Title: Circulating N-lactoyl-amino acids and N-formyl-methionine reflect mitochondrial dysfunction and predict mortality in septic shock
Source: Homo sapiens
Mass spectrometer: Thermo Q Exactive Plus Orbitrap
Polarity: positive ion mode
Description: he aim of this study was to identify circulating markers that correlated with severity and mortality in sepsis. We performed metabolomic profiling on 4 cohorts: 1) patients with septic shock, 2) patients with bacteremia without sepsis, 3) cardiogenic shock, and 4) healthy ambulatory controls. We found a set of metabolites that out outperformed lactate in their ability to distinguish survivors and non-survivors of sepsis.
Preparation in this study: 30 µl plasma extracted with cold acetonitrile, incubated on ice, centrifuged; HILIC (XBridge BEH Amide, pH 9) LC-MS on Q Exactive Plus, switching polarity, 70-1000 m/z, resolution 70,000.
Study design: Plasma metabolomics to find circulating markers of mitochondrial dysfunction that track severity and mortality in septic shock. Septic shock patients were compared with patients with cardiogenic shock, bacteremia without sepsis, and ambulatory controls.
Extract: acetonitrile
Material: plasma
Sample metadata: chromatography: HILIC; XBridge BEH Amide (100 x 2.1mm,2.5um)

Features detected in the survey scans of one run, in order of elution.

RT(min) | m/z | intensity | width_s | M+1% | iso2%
2.60 | 312.217 | 6.4e5 | 23 | 18 | -
2.60 | 102.066 | 4.9e5 | 10 | 4 | -
2.60 | 307.140 | 3.7e5 | 14 | 14 | -
2.60 | 336.217 | 1.3e5 | 20 | 21 | -
2.60 | 140.068 | 8.1e4 | 19 | - | -
2.60 | 265.116 | 8.0e4 | 41 | - | -
2.60 | 155.154 | 7.8e4 | 18 | - | -
2.60 | 384.274 | 7.7e4 | 34 | - | -
2.60 | 276.042 | 5.9e4 | 9 | - | -
2.60 | 122.069 | 3.7e4 | 11 | - | -
2.60 | 921.617 | 3.7e4 | 31 | - | -
2.60 | 272.186 | 3.5e4 | 33 | - | -
2.60 | 897.730 | 3.3e4 | 26 | 52 | -
2.62 | 432.311 | 9.2e5 | 38 | - | -
2.62 | 86.060 | 7.4e5 | 21 | 5 | -
2.62 | 358.259 | 2.7e5 | 26 | 21 | -
2.62 | 488.277 | 2.1e5 | 35 | 25 | -
2.62 | 237.038 | 1.5e5 | 12 | - | -
2.62 | 188.014 | 1.3e5 | 10 | - | -
2.62 | 140.082 | 8.8e4 | 25 | - | -
2.62 | 471.291 | 8.8e4 | 31 | - | -
2.62 | 234.043 | 7.4e4 | 14 | - | -
2.62 | 90.037 | 7.0e4 | 14 | - | -
2.62 | 495.222 | 4.7e4 | 33 | - | -
2.62 | 492.269 | 4.6e4 | 25 | - | -
2.62 | 880.744 | 3.7e4 | 29 | - | -
2.64 | 150.058 | 6.7e5 | 11 | - | -
2.64 | 199.083 | 6.2e5 | 14 | 7 | -
2.64 | 221.065 | 4.3e5 | 14 | 8 | -
2.64 | 171.088 | 1.3e5 | 14 | - | -
2.64 | 510.259 | 7.0e4 | 30 | - | -
2.64 | 113.071 | 6.3e4 | 17 | - | -
2.64 | 180.088 | 4.8e4 | 14 | - | -
2.64 | 123.941 | 4.0e4 | 25 | - | -
2.64 | 193.058 | 3.6e4 | 9 | - | -
2.66 | 301.220 | 1.2e5 | 22 | 14 | -
2.66 | 208.112 | 6.9e4 | 12 | - | -
2.66 | 98.060 | 6.1e4 | 16 | - | -
2.66 | 356.243 | 5.8e4 | 40 | - | -
2.66 | 881.756 | 5.1e4 | 46 | 49 | -
